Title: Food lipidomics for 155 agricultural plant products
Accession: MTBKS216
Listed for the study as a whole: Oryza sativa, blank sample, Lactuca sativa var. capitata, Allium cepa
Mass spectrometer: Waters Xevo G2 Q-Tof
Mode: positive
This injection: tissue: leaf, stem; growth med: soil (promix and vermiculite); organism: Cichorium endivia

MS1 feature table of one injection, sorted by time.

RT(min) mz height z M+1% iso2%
8.10 716.534 3.6e2 - - -
8.10 647.668 3.5e2 - - -
8.10 673.478 3.4e2 - - -
8.10 907.517 3.2e2 - - -
8.10 1129.291 3.0e2 - - -
8.10 767.660 7.0e2 1 45 -
8.10 982.829 4.8e2 - - -
8.10 784.562 3.3e2 - - -
8.11 188.957 9.5e2 - - -
8.11 649.682 4.0e2 - - -
8.11 392.289 3.8e2 - - -
8.11 111.091 3.5e2 - - -
8.11 887.560 3.4e2 - - -
8.11 170.130 8.0e2 - - -
8.11 706.717 5.7e2 - - -
8.11 713.502 4.9e2 - - -
8.11 171.148 3.7e2 - - -
8.11 665.681 3.2e2 - - -
8.11 707.699 3.0e2 - - -
8.12 1240.987 6.4e2 1 107 -
8.12 715.500 5.8e2 - - -
8.12 771.500 4.0e2 - - -
8.12 699.645 3.9e2 - - -
8.12 783.719 3.5e2 - - -
8.12 708.673 4.4e2 - - -
8.12 167.033 3.2e2 - - -
8.13 149.932 1.1e3 - - -
8.13 794.724 5.7e2 - - -
8.13 760.573 3.5e2 - - -
8.13 766.653 9.3e2 - - -
8.13 896.787 9.0e2 - - -
8.13 538.450 6.6e2 - - -
8.13 857.533 6.5e2 - - -
8.13 896.753 5.9e2 - - -
8.13 724.680 3.3e2 - - -
8.13 894.555 8.5e2 - - -
8.13 893.516 7.0e2 - - -
8.13 338.335 3.8e2 - - -
8.13 169.130 3.6e2 - - -
8.14 889.542 7.3e2 - - -
8.14 684.651 6.3e2 - - -
8.14 392.286 4.4e2 - - -
8.14 139.123 4.4e2 - - -
8.14 654.609 4.4e2 - - -
8.14 809.733 4.3e2 - - -
8.14 1069.351 3.8e2 1 67 -
8.14 792.565 3.5e2 - - -
8.14 885.760 3.2e2 - - -
8.15 684.658 9.5e2 - - -
8.15 715.485 6.0e2 - - -
8.15 713.488 6.0e2 - - -
8.15 923.776 4.4e2 - - -
8.15 1038.887 3.4e2 - - -
8.15 1023.907 1.5e3 - - -
8.15 409.385 1.2e3 - - -
8.15 958.835 6.3e2 - - -
8.15 183.148 3.1e2 - - -
8.15 128.106 3.0e2 - - -
8.16 391.282 1.3e3 - - -
8.16 1240.990 5.6e2 - - -
8.16 766.641 5.2e2 - - -
8.16 820.742 5.2e2 - - -
8.16 410.382 4.3e2 - - -
8.16 885.581 4.2e2 - - -
8.16 712.489 9.5e2 - - -
8.16 890.042 9.1e2 2 149 -
8.16 773.524 6.5e2 - - -
8.16 771.521 5.3e2 - - -
8.16 708.659 3.8e2 - - -
8.16 535.429 3.8e2 - - -
8.16 995.856 3.6e2 - - -
8.17 688.476 6.1e2 - - -
8.17 794.716 5.5e2 - - -
8.17 767.655 5.1e2 - - -
8.17 695.461 3.5e2 - - -
8.17 808.740 8.7e2 1 46 19
8.17 809.717 5.0e2 - - -
8.17 883.584 3.4e2 - - -
8.17 925.816 3.0e2 - - -
8.17 890.051 1.3e3 2 104 -
8.17 983.826 4.9e2 - - -
8.17 279.162 4.9e2 - - -
8.17 129.102 4.4e2 - - -
8.17 849.745 3.4e2 - - -
8.18 538.447 5.8e2 - - -
8.18 892.532 5.7e2 - - -
8.18 338.346 4.6e2 - - -
8.18 697.482 4.1e2 - - -
8.18 685.668 3.5e2 - - -
8.18 930.827 3.4e2 - - -
8.19 893.538 1.3e3 - - -
8.19 873.581 6.4e2 - - -
8.19 170.133 5.6e2 - - -
8.19 962.829 4.4e2 - - -
8.20 878.717 7.2e2 1 64 -
8.20 1002.883 6.0e2 - - -
8.20 888.792 5.7e2 - - -
8.20 893.570 3.6e2 - - -
8.20 684.685 3.2e2 - - -
8.21 960.829 4.4e2 - - -
